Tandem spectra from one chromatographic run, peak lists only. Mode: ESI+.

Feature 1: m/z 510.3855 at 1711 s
strong (>30%): 104.124 449.286 492.352 493.345
medium (5-30%): 167.969 255.309 311.155 338.308 368.935 406.401 425.288 432.382 433.719 450.296 451.384 453.008 454.322 466.696 474.369 475.496 478.564 495.147
weak (<5%): 211.222 240.163 283.145 285.120 327.381 351.424 354.278 370.202 423.293 437.376 441.459 464.025 487.398 493.973

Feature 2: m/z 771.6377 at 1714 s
strong (>30%): 184.084 673.585 712.469 753.448 754.504
medium (5-30%): 185.024 207.958 245.247 313.097 391.203 444.077 466.780 503.362 515.351 529.365 534.276 540.143 549.600 553.439 564.489 565.431 577.304 632.427 649.430 655.481 669.446 683.381 697.665 711.383 715.427 724.184 727.600 738.370 739.323 750.371 755.602

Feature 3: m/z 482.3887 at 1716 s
strong (>30%): 104.106
medium (5-30%): 133.084 184.071
weak (<5%): 124.998 177.110 283.171 329.170 341.299

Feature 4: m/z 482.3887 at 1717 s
strong (>30%): 464.309 465.393 473.973
medium (5-30%): 238.272 329.277 331.309 384.325 422.272 424.222 446.314 447.377 467.816
weak (<5%): 226.184 259.221 277.877 283.251 287.960 289.264 300.099 308.996 352.120 355.276 361.407 366.263 375.139 376.243 381.311 397.192 419.177 420.128 421.434 423.439 427.211 437.376 450.357 473.142

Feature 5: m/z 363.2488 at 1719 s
strong (>30%): 148.978 247.049
medium (5-30%): 99.035 265.143 345.229
weak (<5%): 195.110 251.064 260.909 281.200 303.128 346.221

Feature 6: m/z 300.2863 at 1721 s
strong (>30%): 282.198 283.201
weak (<5%): 96.058 188.173 195.088 200.082 204.191 235.263 254.303 283.847

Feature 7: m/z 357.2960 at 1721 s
strong (>30%): 115.037 227.922 316.854 326.849
medium (5-30%): 105.032 209.913 237.917 265.938 267.964 276.812 279.952 287.004 296.289
weak (<5%): 91.053 101.890 109.100 128.951 135.115 181.207 238.849 286.804

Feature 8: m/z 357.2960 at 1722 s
strong (>30%): 115.070 227.187 245.165 339.346
medium (5-30%): 113.153 133.151 217.171 219.230 231.240 265.245 267.045 269.179 283.279 296.154 301.144 311.307 338.741 340.323 340.932
weak (<5%): 114.009 121.108 143.015 191.177 207.209 221.076 225.026 257.313 274.181 279.195 286.743 298.152 300.274 303.072 305.322 313.031 321.367

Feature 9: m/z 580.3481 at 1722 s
strong (>30%): 184.071 266.985 267.958
medium (5-30%): 104.106 106.048 185.074 224.976 267.989 268.959 393.083 395.348 525.173
weak (<5%): 95.084 128.951 195.032 219.174 251.828 255.248 337.022 497.367

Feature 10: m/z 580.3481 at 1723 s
strong (>30%): 525.138 562.417
medium (5-30%): 184.033 195.005 395.369 517.200 520.257 521.192 522.343 545.327 561.371 563.471 564.226 571.491
weak (<5%): 266.945 310.126 351.299 439.465 460.520 468.797 475.298 482.124 487.700 488.448 495.009 518.249 519.635 523.315 525.973 534.324 535.957 538.245 544.331 549.698 565.296

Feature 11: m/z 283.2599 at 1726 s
strong (>30%): 265.232
medium (5-30%): 171.099 199.169 213.208 247.183 266.307
weak (<5%): 125.126 133.119 139.159 151.046 169.219 177.164 185.150 227.231 237.230 241.290

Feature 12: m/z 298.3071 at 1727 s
strong (>30%): 252.306 280.221 281.294
medium (5-30%): 130.118 151.128 155.014 163.168 166.092 170.101 182.175 192.087 193.957 198.116 199.036 210.881 212.188 219.046 230.276 234.232 239.067 255.203 256.150 262.218 263.136 266.157 282.274
weak (<5%): 140.008 143.999 153.113 165.033 238.194 253.103

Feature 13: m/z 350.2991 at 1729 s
strong (>30%): 290.165 332.229 333.243
medium (5-30%): 138.020 151.165 162.993 194.140 200.019 206.180 212.175 226.132 233.029 234.046 238.193 244.244 248.219 251.224 273.102 286.188 287.000 292.110 295.110 304.217 306.133 308.694 314.319 315.277 316.107 318.306
weak (<5%): 149.042 165.103 193.150 208.173 307.097 320.283 322.261

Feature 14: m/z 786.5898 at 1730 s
strong (>30%): 183.998
medium (5-30%): 184.865 579.522 601.571 726.695 727.739 754.491 768.571
weak (<5%): 185.901 231.042 442.516 484.275 505.281 522.569 539.486 568.254 587.059 591.453 592.335 600.723 629.353 643.632 645.390 657.826 663.585 666.475 673.420 687.572 699.653 703.405 706.873 711.580 732.656 751.570 769.629 774.816

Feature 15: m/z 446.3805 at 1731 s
strong (>30%): 361.206 369.229 428.210 429.147 430.118
medium (5-30%): 101.098 137.171 241.186 252.180 265.721 267.183 297.109 312.277 313.263 326.311 335.130 346.413 349.031 350.182 357.021 358.404 381.104 383.319 386.076 391.080 393.427 401.681 403.138 410.364 411.329 423.697
weak (<5%): 129.016 205.184 286.017 316.201 390.400

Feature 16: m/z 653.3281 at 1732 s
strong (>30%): 369.178 541.150 597.211
medium (5-30%): 181.024 329.093 409.058 447.163 621.300
weak (<5%): 99.025 117.009 147.115 267.148 352.997 353.183 385.155 391.101 485.090

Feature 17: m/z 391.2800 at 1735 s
strong (>30%): 113.098 148.957 279.092
medium (5-30%): 167.044 261.017 373.339
weak (<5%): 251.090 278.022 279.726

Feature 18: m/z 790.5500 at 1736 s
strong (>30%): 605.566
medium (5-30%): 184.078 649.662 731.698 772.445 773.564
weak (<5%): 365.264 370.264 427.275 434.271 591.410 614.389 626.208 631.449 647.462 648.869 705.374 722.793 728.323 754.532 758.336 768.812

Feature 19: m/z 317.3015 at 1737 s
strong (>30%): 93.035 299.301
medium (5-30%): 75.108 107.056 225.237 271.318
weak (<5%): 215.209 223.202 233.275 275.177

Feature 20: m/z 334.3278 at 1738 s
strong (>30%): 95.084 317.280
medium (5-30%): 98.881 109.100 118.035 123.115 137.131

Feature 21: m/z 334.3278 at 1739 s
strong (>30%): 317.262
medium (5-30%): 196.234 262.229 299.228 316.282
weak (<5%): 123.097 165.095 170.197 179.062 185.915 195.252 198.243 212.154 217.073 233.180 234.243 236.222 237.221 238.237 249.279 252.268 254.095 258.170 260.240 274.074 274.956 279.127 288.218 289.316 292.179 298.197 302.109

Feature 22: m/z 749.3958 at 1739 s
strong (>30%): 97.075 184.071
medium (5-30%): 185.074
weak (<5%): 186.075

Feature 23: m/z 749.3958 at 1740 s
strong (>30%): 183.946 564.548 653.245
medium (5-30%): 185.081 186.097 499.569 551.441 562.536 563.738 605.595 613.401 651.675 664.299 665.185 686.276 687.642 689.074 691.382 692.709 698.487 713.458 730.800 731.505
weak (<5%): 397.084 484.364 501.427 523.291 548.480 619.480 642.390 648.000 667.372 673.479 693.596 704.780 732.443

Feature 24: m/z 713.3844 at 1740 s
strong (>30%): 191.140
medium (5-30%): 135.079 184.071 214.995 323.195 369.178 370.181 371.184 449.168
weak (<5%): 149.094 163.146 185.077 188.965 190.960 213.000 227.015 229.010 318.141 321.180 377.243 379.253 448.165 584.263 623.312 710.490 711.474

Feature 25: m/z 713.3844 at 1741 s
strong (>30%): 654.476 655.369 696.377
medium (5-30%): 184.058 321.183 370.260 371.191 377.328 584.266 615.645 640.172 653.452 695.414 710.696 711.553
weak (<5%): 191.070 369.226 422.326 469.353 500.400 504.171 550.369 614.760 627.695 629.387 637.399 650.275 656.385 657.452 669.226 675.394 677.139 678.617 682.343 686.255 692.433

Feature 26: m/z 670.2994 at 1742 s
strong (>30%): 184.071 369.177 370.181 558.203 614.264
medium (5-30%): 95.952 170.115 181.023 221.828 241.133 279.073 283.259 313.117 314.119 318.344 322.342 338.154 345.107 521.563 537.419 557.197

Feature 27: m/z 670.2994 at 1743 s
strong (>30%): 614.276 653.414
medium (5-30%): 558.233 607.424 611.463 613.408 614.964 652.614
weak (<5%): 310.093 355.237 370.217 414.205 440.211 557.331 576.461 585.473 610.522 615.641 627.674 634.592 635.778 651.615

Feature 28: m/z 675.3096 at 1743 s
strong (>30%): 675.311
medium (5-30%): 184.071 407.137 469.146
weak (<5%): 185.076 255.075 311.137 367.199 377.180 407.190 619.248

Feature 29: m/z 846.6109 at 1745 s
strong (>30%): 661.645 828.626
medium (5-30%): 221.114 508.479 564.175 639.808 717.341 759.748 761.487 786.572 787.658 800.588 802.708 810.696 811.559 829.566
weak (<5%): 475.089 506.247 530.237 536.747 563.360 603.533 660.425 670.737 703.180 726.615 735.999 738.224 743.435 755.694 760.686 762.268 764.376 769.541 783.457 788.612

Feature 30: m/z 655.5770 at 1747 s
strong (>30%): 600.234
medium (5-30%): 370.224 544.310 599.219 601.361 638.494 639.475
weak (<5%): 311.298 371.231 431.341 441.346 543.155 571.404 584.396 593.382 596.438 618.259 621.367 633.420

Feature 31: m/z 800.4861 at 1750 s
strong (>30%): 184.025 715.508 741.593 742.571 782.550
medium (5-30%): 416.276 438.935 466.234 469.397 503.353 511.349 534.545 535.221 576.623 582.276 592.700 593.604 596.532 638.608 655.461 659.635 660.367 662.785 669.455 677.190 695.690 713.670 714.528 717.291 718.409 721.383 756.709 757.796 761.246 764.390 765.137

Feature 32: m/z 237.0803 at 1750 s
strong (>30%): 116.967 195.034
medium (5-30%): 134.977
weak (<5%): 152.987 237.081

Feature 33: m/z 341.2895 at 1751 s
strong (>30%): 341.288
weak (<5%): 95.084 109.100 116.965 139.166 225.081 299.870 324.982 330.396

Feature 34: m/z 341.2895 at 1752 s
strong (>30%): 281.107 323.194
medium (5-30%): 129.110 149.123 153.103 181.111 203.103 209.181 211.034 215.220 221.150 228.127 230.013 236.128 241.186 247.223 259.002 263.223 267.220 283.137 285.143 291.064 295.767 299.293 305.289 309.255 324.166
weak (<5%): 109.136 143.045 191.995 195.084 254.113 255.312 265.111 277.208 312.745

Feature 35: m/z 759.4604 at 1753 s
strong (>30%): 468.246 524.261 630.322 686.217
medium (5-30%): 184.008 185.114 217.071 219.171 281.036 282.041 340.989 355.043 429.225 503.155 504.150 574.178 605.875 629.618 655.421 699.430 741.411 742.453
weak (<5%): 283.170 339.204 347.329 430.147 443.111 564.441 675.293 684.900 691.373 702.785 703.499 715.494 727.530 732.227

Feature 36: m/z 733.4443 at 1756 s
strong (>30%): 184.013 715.625 716.476
medium (5-30%): 184.963 417.419 489.185 492.364 548.540 604.353 634.887 635.533 645.395 648.291 673.615 675.496 677.478 698.503 699.167 714.871 717.308
weak (<5%): 345.375 397.489 415.163 416.227 419.380 431.504 471.887 515.325 547.407 612.855 651.459 653.495 660.441 689.277 697.611 700.630

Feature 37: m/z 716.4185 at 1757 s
strong (>30%): 184.071 191.140
medium (5-30%): 135.079 151.073 207.135 330.955 401.204 509.084 510.087 511.082
weak (<5%): 111.131 133.085 139.922 149.094 192.147 219.170 220.175 337.268 339.280 399.992 427.904 453.005 489.239 529.086 612.419

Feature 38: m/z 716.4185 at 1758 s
strong (>30%): 207.020 410.144 548.151
medium (5-30%): 184.033 191.092 285.118 400.044 401.281 503.330 509.104 510.216 511.146 604.265 631.337 656.530 660.365 697.772 698.704 699.619
weak (<5%): 151.036 165.050 398.108 452.203 472.321 497.354 508.350 557.832 575.649 604.889 637.470 657.514 658.428 670.573 671.531 686.976 714.661

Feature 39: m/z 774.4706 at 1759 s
strong (>30%): 184.001 756.534
medium (5-30%): 689.553 714.438 718.417 731.463 732.169 738.445 757.209
weak (<5%): 372.444 385.427 397.483 520.257 537.714 575.326 645.959 662.443 671.199 675.443 676.110 677.300 684.235 711.198 713.498 715.784 716.462 739.675 758.264

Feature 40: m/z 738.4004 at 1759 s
strong (>30%): 213.122 548.265 738.399
medium (5-30%): 135.079 184.071 191.140
weak (<5%): 149.094 163.146 340.123 530.256 532.272

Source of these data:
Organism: Homo sapiens
MS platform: LTQ Orbitrap Velos
Material: cultured lung cells, lipid extract
Extract: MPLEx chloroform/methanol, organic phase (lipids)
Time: 7 h
Strain: Calu-3
Treatment: mock infection
Method: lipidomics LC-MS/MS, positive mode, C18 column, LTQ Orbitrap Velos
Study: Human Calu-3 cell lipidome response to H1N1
